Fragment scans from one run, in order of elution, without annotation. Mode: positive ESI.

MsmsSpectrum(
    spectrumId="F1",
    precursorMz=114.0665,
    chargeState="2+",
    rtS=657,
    mz_values=[69.071,77.722,77.731,77.740,77.745,77.750,77.759,77.767,77.771,77.774,77.778,114.067,121.449,121.466,121.475,121.486,121.503,121.506,121.517,121.524,121.530,121.539],
    intensity_values=[18,25,40,46,26,18,42,38,37,21,23,100,36,73,23,24,47,51,35,21,37,23]
)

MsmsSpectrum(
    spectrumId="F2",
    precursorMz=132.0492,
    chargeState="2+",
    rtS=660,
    mz_values=[77.726,77.730,77.735,77.745,77.755,77.763,77.769,77.776,87.056,90.056,93.480,114.067,121.437,121.446,121.457,121.465,121.476,121.496,121.510,121.521,121.535],
    intensity_values=[2,2,3,7,3,3,5,4,5,100,2,3,2,3,2,3,6,7,7,3,4]
)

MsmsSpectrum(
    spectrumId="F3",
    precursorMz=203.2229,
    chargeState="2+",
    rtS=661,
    mz_values=[58.066,72.082,77.734,77.745,77.763,77.769,77.772,77.777,84.081,112.112,121.445,121.465,121.487,121.504,121.513,121.539,129.139,203.223],
    intensity_values=[8,4,2,5,2,2,2,3,39,61,2,4,2,3,6,3,100,21]
)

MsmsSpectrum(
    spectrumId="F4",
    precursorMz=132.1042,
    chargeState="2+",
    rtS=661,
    mz_values=[77.720,77.730,77.746,77.750,77.755,77.761,77.763,77.768,77.775,87.056,90.056,93.485,114.067,121.426,121.446,121.465,121.476,121.485,121.496,121.509,121.520,121.534],
    intensity_values=[4,6,6,3,5,3,5,5,6,6,100,3,3,3,7,8,6,5,8,9,4,6]
)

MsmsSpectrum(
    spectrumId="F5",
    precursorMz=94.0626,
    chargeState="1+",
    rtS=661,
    mz_values=[50.506,50.876,53.984,72.165,77.719,77.724,77.733,77.741,77.747,77.755,77.760,77.762,77.767,77.772,77.778,77.790,77.802,94.066],
    intensity_values=[15,14,16,15,32,15,47,74,32,30,18,22,90,19,55,18,19,100]
)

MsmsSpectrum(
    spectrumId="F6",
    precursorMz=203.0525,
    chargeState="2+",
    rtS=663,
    mz_values=[58.066,72.082,77.733,77.744,77.759,77.767,77.772,84.081,112.112,121.450,121.470,121.490,121.500,121.515,121.526,129.139,203.052,213.613],
    intensity_values=[7,4,3,5,2,4,3,35,58,3,6,4,3,6,3,100,16,3]
)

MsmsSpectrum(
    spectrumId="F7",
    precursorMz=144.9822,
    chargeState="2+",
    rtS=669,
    mz_values=[62.930,77.710,77.722,77.732,77.743,77.761,77.767,77.775,77.783,77.789,121.443,121.452,121.463,121.474,121.485,121.495,121.510,121.526,121.536,121.966,132.002,156.272],
    intensity_values=[28,33,37,70,99,42,88,42,31,28,39,38,58,94,35,68,100,45,71,71,24,23]
)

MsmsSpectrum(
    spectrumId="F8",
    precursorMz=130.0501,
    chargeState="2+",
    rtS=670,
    mz_values=[56.050,77.710,77.733,77.741,77.747,77.755,77.762,77.766,77.773,77.777,77.782,84.045,84.064,121.446,121.463,121.471,121.488,121.499,121.510,121.520,121.540,130.050],
    intensity_values=[6,6,14,7,16,10,16,15,16,9,6,100,20,9,8,26,9,16,9,19,9,17]
)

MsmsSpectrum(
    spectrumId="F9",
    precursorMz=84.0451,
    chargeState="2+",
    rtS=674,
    mz_values=[51.523,53.990,54.001,56.050,77.719,77.728,77.733,77.740,77.749,77.754,77.759,77.765,77.770,77.776,77.787,84.045],
    intensity_values=[4,5,4,63,8,6,13,15,5,6,4,23,9,15,6,100]
)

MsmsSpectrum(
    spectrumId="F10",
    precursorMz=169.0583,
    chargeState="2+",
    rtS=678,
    mz_values=[77.722,77.735,77.741,77.747,77.754,77.763,77.769,77.772,77.778,121.428,121.443,121.453,121.466,121.477,121.490,121.508,121.519,121.527,121.538,151.048,152.032,158.709],
    intensity_values=[39,58,36,70,37,55,81,51,60,23,26,47,62,36,77,65,64,52,51,100,40,22]
)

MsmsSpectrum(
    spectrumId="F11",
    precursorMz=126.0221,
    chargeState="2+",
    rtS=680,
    mz_values=[77.718,77.723,77.731,77.736,77.744,77.749,77.762,77.768,77.772,77.778,84.928,108.012,108.996,121.448,121.473,121.488,121.498,121.507,121.519,121.527,121.539,126.022],
    intensity_values=[3,4,11,4,17,4,4,14,4,12,8,57,4,9,15,6,6,9,12,5,8,100]
)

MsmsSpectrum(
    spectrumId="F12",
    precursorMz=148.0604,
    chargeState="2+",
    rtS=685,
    mz_values=[51.468,56.050,71.486,77.724,77.735,77.745,77.769,77.776,77.781,84.045,85.048,93.484,102.055,121.448,121.468,121.478,121.489,121.515,121.530,121.540,130.050,131.052],
    intensity_values=[3,11,3,4,10,14,12,8,4,100,11,4,21,9,15,4,6,18,5,7,17,6]
)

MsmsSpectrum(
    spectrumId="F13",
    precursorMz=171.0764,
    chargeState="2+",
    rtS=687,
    mz_values=[77.719,77.726,77.730,77.736,77.746,77.757,77.765,77.770,77.778,84.045,93.475,103.001,121.442,121.451,121.472,121.484,121.493,121.509,121.520,121.535,125.108,130.050],
    intensity_values=[31,24,36,35,55,23,75,19,58,100,19,18,19,34,93,22,71,44,59,44,41,90]
)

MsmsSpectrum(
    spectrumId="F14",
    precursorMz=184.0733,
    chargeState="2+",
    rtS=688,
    mz_values=[60.082,71.074,77.722,77.732,77.742,77.747,77.757,77.765,77.770,77.777,77.782,86.097,93.484,98.985,104.108,121.454,121.472,121.492,121.516,121.540,125.000,184.073],
    intensity_values=[5,7,3,5,3,4,2,3,5,3,3,33,2,13,2,3,9,6,9,3,25,100]
)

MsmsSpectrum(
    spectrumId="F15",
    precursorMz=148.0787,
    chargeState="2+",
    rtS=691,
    mz_values=[56.050,77.712,77.722,77.736,77.746,77.766,77.771,77.777,78.795,93.481,102.055,121.452,121.469,121.480,121.498,121.510,121.521,121.530,121.543,121.581,127.384,130.050],
    intensity_values=[36,19,32,32,92,54,29,47,14,17,100,40,74,22,64,24,66,27,33,16,18,77]
)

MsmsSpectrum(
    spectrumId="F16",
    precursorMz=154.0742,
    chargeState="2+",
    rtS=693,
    mz_values=[60.057,77.721,77.733,77.741,77.746,77.753,77.759,77.769,77.779,89.055,107.066,121.445,121.453,121.469,121.494,121.513,121.524,121.535,121.543,125.232,136.064,154.074],
    intensity_values=[10,2,7,4,11,3,4,9,8,100,28,4,3,10,10,11,4,3,4,2,28,6]
)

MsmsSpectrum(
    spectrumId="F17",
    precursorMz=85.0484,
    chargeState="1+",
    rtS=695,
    mz_values=[56.050,57.054,81.106,85.048],
    intensity_values=[14,38,6,100]
)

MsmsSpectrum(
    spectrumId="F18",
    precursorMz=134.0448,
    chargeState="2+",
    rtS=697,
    mz_values=[74.024,77.712,77.722,77.731,77.736,77.745,77.765,77.771,77.777,77.782,77.794,77.801,88.040,121.453,121.470,121.499,121.511,121.522,121.536,121.544,121.581,137.457],
    intensity_values=[100,12,13,12,22,50,36,33,16,18,13,13,69,26,56,33,25,42,11,21,13,12]
)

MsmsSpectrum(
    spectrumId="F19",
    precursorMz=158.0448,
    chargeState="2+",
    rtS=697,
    mz_values=[60.045,70.029,77.725,77.734,77.743,77.749,77.757,77.763,77.769,77.774,77.781,88.040,98.024,99.008,116.035,121.447,121.457,121.474,121.492,121.502,121.514,121.537],
    intensity_values=[21,14,10,23,12,16,11,10,44,10,23,100,9,25,9,13,10,43,26,14,42,24]
)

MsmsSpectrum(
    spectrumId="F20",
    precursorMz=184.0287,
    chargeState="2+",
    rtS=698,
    mz_values=[56.050,58.066,60.082,71.074,77.736,77.743,77.748,77.765,77.771,77.781,86.097,98.985,104.107,121.448,121.472,121.498,121.517,121.536,125.000],
    intensity_values=[3,2,19,23,3,4,2,3,2,3,100,51,4,3,6,4,6,3,72]
)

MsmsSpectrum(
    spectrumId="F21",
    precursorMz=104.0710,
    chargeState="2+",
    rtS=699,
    mz_values=[60.081,62.930,69.034,77.722,77.734,77.745,77.750,77.756,77.762,77.770,77.775,77.779,86.060,87.045,89.442,121.450,121.471,121.482,121.494,121.505,121.522,121.539],
    intensity_values=[25,10,39,9,18,27,22,12,14,42,11,18,23,100,8,15,33,18,33,22,45,15]
)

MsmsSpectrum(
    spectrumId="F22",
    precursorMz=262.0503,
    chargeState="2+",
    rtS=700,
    mz_values=[60.082,71.074,77.733,77.745,77.759,77.769,77.779,86.097,96.996,121.451,121.476,121.490,121.501,121.510,121.520,121.539,176.961,184.967,202.977,212.051,244.040,262.051],
    intensity_values=[6,10,4,6,3,5,5,36,4,3,5,4,5,3,6,3,54,11,51,3,11,100]
)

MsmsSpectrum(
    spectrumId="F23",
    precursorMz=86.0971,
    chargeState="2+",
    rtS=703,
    mz_values=[56.050,59.979,68.050,69.034,71.074,77.723,77.734,77.745,77.750,77.756,77.761,77.770,77.778,77.791,80.787,86.097,93.478],
    intensity_values=[15,3,6,100,73,7,11,19,5,6,4,19,7,4,3,55,3]
)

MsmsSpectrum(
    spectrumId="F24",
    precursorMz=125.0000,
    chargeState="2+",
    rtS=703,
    mz_values=[77.721,77.731,77.736,77.745,77.756,77.761,77.764,77.769,77.774,77.777,77.782,98.985,112.924,121.433,121.453,121.473,121.492,121.503,121.517,121.526,121.542,125.000],
    intensity_values=[11,11,15,48,19,16,13,41,13,14,17,100,11,12,25,59,43,18,56,12,19,81]
)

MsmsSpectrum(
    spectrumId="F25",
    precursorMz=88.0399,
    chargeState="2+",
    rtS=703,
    mz_values=[52.686,54.010,56.935,70.030,77.711,77.721,77.727,77.737,77.746,77.768,77.773,77.781,77.785,77.813,88.040,93.482],
    intensity_values=[12,15,13,22,16,30,14,34,67,74,21,51,17,13,100,18]
)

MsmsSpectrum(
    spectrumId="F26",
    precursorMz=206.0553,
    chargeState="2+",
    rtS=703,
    mz_values=[64.314,69.354,77.724,77.736,77.747,77.759,77.768,77.773,77.782,86.097,121.428,121.451,121.473,121.496,121.506,121.514,121.525,121.541,124.095,146.982,206.055,213.513],
    intensity_values=[4,5,9,16,21,7,25,9,9,20,5,17,28,20,6,18,12,9,4,100,50,11]
)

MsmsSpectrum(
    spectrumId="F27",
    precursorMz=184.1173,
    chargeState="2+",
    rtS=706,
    mz_values=[56.050,58.066,60.082,71.074,77.736,77.746,77.765,77.770,77.777,77.783,86.097,98.985,104.107,121.428,121.448,121.468,121.479,121.499,121.515,121.525,121.540,125.000],
    intensity_values=[4,3,19,21,2,5,2,4,4,2,100,51,6,2,4,5,4,3,7,3,4,71]
)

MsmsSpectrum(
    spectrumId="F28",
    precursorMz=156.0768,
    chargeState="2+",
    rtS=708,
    mz_values=[77.734,77.744,77.749,77.761,77.766,77.774,77.778,82.053,83.061,93.045,95.061,110.072,121.444,121.454,121.463,121.473,121.492,121.507,121.517,121.531,121.540,156.077],
    intensity_values=[11,13,5,5,10,10,8,5,15,10,8,100,6,6,5,19,10,11,18,7,8,23]
)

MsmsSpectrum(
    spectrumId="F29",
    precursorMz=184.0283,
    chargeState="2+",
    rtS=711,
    mz_values=[56.050,60.082,71.074,77.733,77.745,77.756,77.765,77.770,77.779,86.097,98.985,104.107,121.448,121.469,121.492,121.502,121.520,121.536,125.000],
    intensity_values=[2,16,17,4,6,2,3,2,4,100,44,4,3,6,5,2,5,3,67]
)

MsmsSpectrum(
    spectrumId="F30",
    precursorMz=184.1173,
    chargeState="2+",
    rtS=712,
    mz_values=[56.050,58.066,60.082,71.074,77.734,77.742,77.747,77.756,77.767,77.778,86.097,98.985,104.107,121.450,121.466,121.477,121.493,121.515,121.537,125.000],
    intensity_values=[4,2,18,24,4,5,3,2,7,5,100,55,6,3,5,2,6,8,4,70]
)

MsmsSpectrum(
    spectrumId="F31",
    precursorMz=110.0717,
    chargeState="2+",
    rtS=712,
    mz_values=[56.050,77.699,77.722,77.730,77.735,77.742,77.749,77.762,77.766,77.772,77.777,83.061,93.045,110.072,121.427,121.443,121.468,121.478,121.494,121.505,121.514,121.534],
    intensity_values=[23,6,10,10,8,24,9,6,23,7,15,76,49,100,7,11,28,9,20,7,29,15]
)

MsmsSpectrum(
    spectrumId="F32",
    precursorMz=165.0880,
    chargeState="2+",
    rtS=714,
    mz_values=[60.057,77.721,77.731,77.740,77.746,77.756,77.769,77.781,88.061,89.068,100.056,102.072,118.079,121.447,121.466,121.476,121.485,121.496,121.510,121.521,121.535,165.088],
    intensity_values=[4,4,5,6,8,4,10,5,7,15,8,7,100,6,9,5,5,8,7,7,4,27]
)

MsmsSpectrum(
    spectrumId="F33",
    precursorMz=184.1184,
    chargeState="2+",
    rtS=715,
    mz_values=[56.050,58.066,60.082,71.074,77.734,77.743,77.749,77.754,77.759,77.767,77.774,77.780,86.097,98.985,104.107,121.450,121.470,121.489,121.499,121.514,121.539,125.000],
    intensity_values=[3,2,22,18,4,7,2,2,2,6,3,3,100,39,4,4,8,5,4,9,4,73]
)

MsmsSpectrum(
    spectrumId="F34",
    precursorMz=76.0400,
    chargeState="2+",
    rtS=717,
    mz_values=[58.996,76.040,77.709,77.718,77.730,77.738,77.743,77.750,77.757,77.762,77.767,77.777,77.788,77.799,77.839,93.480],
    intensity_values=[18,29,16,18,59,35,100,15,27,30,80,68,25,25,14,23]
)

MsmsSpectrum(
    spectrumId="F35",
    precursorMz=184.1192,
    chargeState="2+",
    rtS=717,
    mz_values=[56.050,60.082,71.074,77.719,77.729,77.734,77.739,77.745,77.764,77.772,77.777,86.097,98.985,104.107,121.427,121.448,121.468,121.490,121.505,121.516,121.531,125.000],
    intensity_values=[4,18,19,3,4,3,5,3,8,3,5,100,44,5,2,5,9,7,4,8,3,69]
)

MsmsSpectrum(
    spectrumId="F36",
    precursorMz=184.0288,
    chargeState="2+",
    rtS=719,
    mz_values=[56.050,58.066,60.082,71.074,77.730,77.741,77.761,77.767,77.775,86.097,98.985,104.108,121.441,121.451,121.463,121.473,121.494,121.502,121.513,125.000],
    intensity_values=[3,2,18,22,3,4,3,5,3,100,53,5,2,2,2,4,2,3,5,70]
)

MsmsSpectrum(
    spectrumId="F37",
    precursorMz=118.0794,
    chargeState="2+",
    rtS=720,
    mz_values=[60.057,72.056,76.040,77.732,77.737,77.743,77.755,77.764,77.769,77.778,86.967,88.061,89.069,100.056,118.079,121.424,121.447,121.469,121.493,121.509,121.520,121.537],
    intensity_values=[19,11,13,17,9,27,13,17,23,17,7,8,73,44,100,7,16,33,28,20,24,15]
)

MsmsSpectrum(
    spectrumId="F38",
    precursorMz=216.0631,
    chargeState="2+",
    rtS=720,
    mz_values=[54.011,62.061,77.722,77.730,77.735,77.743,77.748,77.756,77.768,77.777,77.788,85.283,121.431,121.447,121.472,121.488,121.499,121.509,121.520,121.540,184.326,222.210],
    intensity_values=[27,18,23,18,47,46,29,27,81,59,19,17,28,35,100,33,55,23,88,36,18,18]
)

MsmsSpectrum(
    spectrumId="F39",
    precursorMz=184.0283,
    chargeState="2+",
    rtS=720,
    mz_values=[56.050,58.066,60.082,71.074,77.735,77.741,77.747,77.767,77.777,86.097,98.985,104.108,121.453,121.467,121.477,121.490,121.501,121.519,121.537,125.000],
    intensity_values=[4,2,17,23,3,2,4,6,3,100,55,5,2,3,4,4,3,6,3,76]
)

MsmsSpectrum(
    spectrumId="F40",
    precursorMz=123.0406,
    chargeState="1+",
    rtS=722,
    mz_values=[54.010,80.050,83.877,92.933,100.025,118.035],
    intensity_values=[18,24,17,18,100,35]
)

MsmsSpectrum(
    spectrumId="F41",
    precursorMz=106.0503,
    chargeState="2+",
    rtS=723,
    mz_values=[60.045,77.719,77.732,77.740,77.745,77.752,77.758,77.768,77.778,77.789,88.040,106.050,121.427,121.443,121.452,121.467,121.478,121.493,121.512,121.523,121.533,121.542],
    intensity_values=[100,3,6,4,10,2,2,10,7,2,12,4,2,3,3,7,4,9,9,3,4,4]
)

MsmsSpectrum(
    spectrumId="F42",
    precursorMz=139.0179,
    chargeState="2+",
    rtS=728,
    mz_values=[50.572,77.719,77.731,77.735,77.742,77.747,77.769,77.778,77.783,77.792,77.802,85.878,105.296,121.443,121.453,121.465,121.476,121.489,121.499,121.518,121.536,121.546],
    intensity_values=[20,18,42,41,90,36,71,90,20,22,20,18,19,44,33,79,42,67,37,100,51,20]
)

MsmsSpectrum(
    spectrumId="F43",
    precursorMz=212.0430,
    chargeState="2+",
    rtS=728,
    mz_values=[58.066,72.081,77.731,77.739,77.745,77.764,77.775,88.076,90.056,90.092,114.067,121.444,121.471,121.487,121.509,121.519,122.995,123.011,123.979,168.069,195.017,212.043],
    intensity_values=[91,81,23,13,24,35,21,27,100,80,88,18,31,23,28,14,21,90,29,39,17,80]
)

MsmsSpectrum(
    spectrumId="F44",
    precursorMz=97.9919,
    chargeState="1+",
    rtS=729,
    mz_values=[56.966,77.723,77.728,77.734,77.739,77.745,77.765,77.774,77.779],
    intensity_values=[100,3,4,4,3,8,9,4,7]
)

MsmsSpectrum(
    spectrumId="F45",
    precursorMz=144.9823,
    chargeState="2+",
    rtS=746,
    mz_values=[62.930,77.723,77.733,77.743,77.749,77.754,77.766,77.771,77.779,77.783,93.171,121.422,121.431,121.451,121.472,121.480,121.490,121.500,121.514,121.525,121.539,121.966],
    intensity_values=[33,20,51,59,31,21,69,26,67,16,17,16,19,41,91,26,43,35,90,29,49,100]
)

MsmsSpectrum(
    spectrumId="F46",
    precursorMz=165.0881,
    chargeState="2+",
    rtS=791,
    mz_values=[77.724,77.737,77.744,77.749,77.766,77.775,77.781,77.791,88.061,89.069,100.056,102.072,118.079,121.428,121.452,121.462,121.466,121.476,121.500,121.520,121.539,165.088],
    intensity_values=[9,14,15,9,17,11,17,7,7,14,10,6,100,6,21,7,7,29,8,28,20,30]
)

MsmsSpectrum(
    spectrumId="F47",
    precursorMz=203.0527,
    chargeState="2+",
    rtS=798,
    mz_values=[58.066,72.081,77.734,77.741,77.746,77.761,77.767,77.775,84.081,112.112,121.445,121.467,121.490,121.508,121.519,121.526,121.536,129.139,203.053,213.616],
    intensity_values=[8,4,3,3,3,3,6,3,40,67,3,7,5,5,4,2,2,100,16,3]
)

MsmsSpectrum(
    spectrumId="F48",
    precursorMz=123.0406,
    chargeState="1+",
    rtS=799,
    mz_values=[91.046,100.025,118.035],
    intensity_values=[23,100,46]
)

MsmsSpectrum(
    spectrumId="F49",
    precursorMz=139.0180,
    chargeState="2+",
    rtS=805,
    mz_values=[77.720,77.725,77.730,77.735,77.740,77.746,77.755,77.763,77.769,77.772,77.776,90.929,113.951,121.420,121.430,121.450,121.470,121.489,121.505,121.515,121.530,121.540],
    intensity_values=[23,16,44,24,24,47,16,42,23,22,56,17,18,20,26,42,86,53,21,100,24,25]
)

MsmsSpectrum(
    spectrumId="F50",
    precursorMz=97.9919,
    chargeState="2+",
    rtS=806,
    mz_values=[56.966,77.710,77.732,77.737,77.742,77.754,77.762,77.767,77.775,77.789],
    intensity_values=[100,2,5,2,7,2,3,9,2,2]
)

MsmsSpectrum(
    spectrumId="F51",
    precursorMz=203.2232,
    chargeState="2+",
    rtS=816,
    mz_values=[58.066,72.081,77.730,77.735,77.744,77.764,77.776,84.081,112.112,121.451,121.468,121.478,121.496,121.507,121.519,121.540,129.139,203.223,213.609],
    intensity_values=[7,4,2,3,7,7,4,38,56,3,8,3,6,4,6,3,100,19,4]
)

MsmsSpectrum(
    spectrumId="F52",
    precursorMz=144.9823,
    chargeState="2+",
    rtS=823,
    mz_values=[54.009,57.738,62.930,77.731,77.736,77.744,77.763,77.769,77.780,94.408,97.505,121.422,121.449,121.464,121.475,121.491,121.512,121.533,121.966,151.673],
    intensity_values=[17,15,61,52,20,97,48,49,44,15,18,28,63,41,60,63,100,45,96,17]
)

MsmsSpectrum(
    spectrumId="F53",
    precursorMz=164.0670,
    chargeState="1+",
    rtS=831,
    mz_values=[77.722,77.733,77.744,77.756,77.765,77.771,77.780,77.789,93.478,100.026,121.453,121.465,121.477,121.488,121.499,121.516,121.534],
    intensity_values=[31,57,87,20,65,36,51,20,26,23,29,35,55,44,39,100,29]
)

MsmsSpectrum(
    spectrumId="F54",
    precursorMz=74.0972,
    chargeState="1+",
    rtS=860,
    mz_values=[57.045,66.197,66.747,71.874,72.021,74.097],
    intensity_values=[4,1,1,2,2,100]
)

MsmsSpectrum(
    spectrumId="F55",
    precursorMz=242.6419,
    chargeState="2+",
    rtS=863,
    mz_values=[58.066,77.734,77.744,77.764,77.769,77.777,84.081,88.040,121.464,121.474,121.495,121.511,121.522,121.538,134.045,185.129,197.643,212.475,242.642,306.217,351.240,369.252],
    intensity_values=[30,41,66,31,40,57,48,57,27,64,48,75,28,40,32,54,27,43,100,34,30,31]
)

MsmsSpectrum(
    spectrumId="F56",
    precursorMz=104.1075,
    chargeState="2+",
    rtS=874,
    mz_values=[54.004,58.066,60.082,75.712,77.720,77.728,77.733,77.740,77.745,77.753,77.768,77.777,77.787,95.449,104.107,121.449,121.462,121.473,121.486,121.497,121.516,121.535],
    intensity_values=[2,5,31,1,3,3,5,3,4,2,6,6,2,2,100,5,3,7,4,3,8,5]
)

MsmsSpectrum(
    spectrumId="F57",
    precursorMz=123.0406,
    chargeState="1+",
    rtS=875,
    mz_values=[78.926,80.051,100.025,118.035],
    intensity_values=[28,40,100,83]
)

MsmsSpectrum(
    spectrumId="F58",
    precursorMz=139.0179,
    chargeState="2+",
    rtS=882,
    mz_values=[56.559,77.721,77.732,77.738,77.742,77.748,77.758,77.766,77.771,77.779,93.475,104.410,121.446,121.457,121.466,121.477,121.487,121.497,121.512,121.522,121.538,130.679],
    intensity_values=[17,23,46,19,51,49,35,100,41,59,24,19,37,26,62,59,35,60,100,30,59,19]
)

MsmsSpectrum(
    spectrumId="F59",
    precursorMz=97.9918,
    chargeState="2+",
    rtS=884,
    mz_values=[56.966,77.723,77.735,77.745,77.751,77.757,77.762,77.766,77.771,77.779],
    intensity_values=[100,3,5,7,2,2,2,5,4,4]
)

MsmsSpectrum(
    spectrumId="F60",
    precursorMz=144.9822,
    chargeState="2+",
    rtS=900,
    mz_values=[62.930,75.614,77.721,77.734,77.741,77.747,77.754,77.760,77.765,77.771,77.780,93.476,121.451,121.465,121.476,121.491,121.503,121.511,121.523,121.533,121.541,121.966],
    intensity_values=[45,18,26,54,43,53,33,32,68,44,31,23,42,56,33,84,46,87,35,29,21,100]
)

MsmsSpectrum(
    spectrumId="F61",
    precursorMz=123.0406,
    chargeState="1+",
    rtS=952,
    mz_values=[53.984,90.957,100.025,118.035],
    intensity_values=[34,27,100,60]
)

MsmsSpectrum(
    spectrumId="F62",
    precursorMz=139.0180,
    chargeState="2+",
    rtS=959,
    mz_values=[54.009,77.720,77.731,77.736,77.742,77.753,77.761,77.766,77.774,77.780,77.788,77.797,85.722,103.103,121.441,121.450,121.462,121.472,121.493,121.509,121.526,121.536],
    intensity_values=[17,28,52,16,76,30,34,97,34,31,20,22,20,16,24,41,23,100,90,65,29,46]
)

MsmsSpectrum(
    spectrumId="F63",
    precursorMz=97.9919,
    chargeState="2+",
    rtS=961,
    mz_values=[56.966,77.735,77.745,77.767,77.779],
    intensity_values=[100,2,7,7,5]
)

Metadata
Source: Homo sapiens
Mass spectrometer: Thermo Q Exactive HF hybrid Orbitrap
Sample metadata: material: cultured PDAC cells; treatment: DON (6-diazo-5-oxo-L-norleucine); chromatography: HILIC; WatersTM CSH-C18 (2.1 x100 mm, 1.7 μm)
Study: Targeting Pancreatic Cancer Metabolic Dependencies through Glutamine Antagonism (Lipidomics-human)
